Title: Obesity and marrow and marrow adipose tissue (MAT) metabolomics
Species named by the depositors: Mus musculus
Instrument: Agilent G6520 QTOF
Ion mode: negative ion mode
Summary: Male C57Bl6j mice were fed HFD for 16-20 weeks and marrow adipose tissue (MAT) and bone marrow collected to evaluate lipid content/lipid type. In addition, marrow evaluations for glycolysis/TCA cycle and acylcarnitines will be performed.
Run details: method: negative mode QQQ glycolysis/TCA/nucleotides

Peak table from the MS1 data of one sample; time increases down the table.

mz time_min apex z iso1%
686.584 14.20 1.7e3 - -
430.742 14.20 1.7e3 - -
114.981 14.22 3.5e3 - -
370.756 14.22 3.2e3 - -
418.762 14.22 2.9e3 - -
496.722 14.22 2.3e3 - -
676.617 14.22 1.9e3 - -
550.660 14.22 1.8e3 - -
606.631 14.22 1.5e3 - -
311.225 14.24 6.5e3 1 21
506.673 14.24 2.5e3 - -
570.658 14.24 2.1e3 - -
374.823 14.24 2.0e3 - -
426.718 14.25 2.8e3 - -
430.736 14.25 1.9e3 - -
552.679 14.25 1.8e3 - -
474.726 14.27 3.6e3 - -
890.476 14.27 1.7e3 - -
286.809 14.29 2.0e3 - -
350.788 14.30 4.5e3 - -
222.888 14.30 3.7e3 - -
506.671 14.30 2.2e3 - -
734.581 14.30 1.9e3 - -
392.793 14.32 2.4e3 - -
626.614 14.32 1.6e3 - -
156.914 14.34 2.0e3 - -
384.733 14.34 1.9e3 - -
448.740 14.34 1.7e3 - -
618.656 14.34 1.6e3 - -
368.758 14.35 4.5e3 - -
496.716 14.35 2.5e3 - -
118.971 14.39 3.1e3 - -
286.914 14.39 2.2e3 - -
602.678 14.39 1.7e3 - -
554.346 14.40 5.3e3 - -
130.088 14.40 5.2e3 - -
94.926 14.40 4.7e3 - -
281.250 14.40 4.3e3 - -
116.072 14.40 2.9e3 - -
128.036 14.40 2.8e3 - -
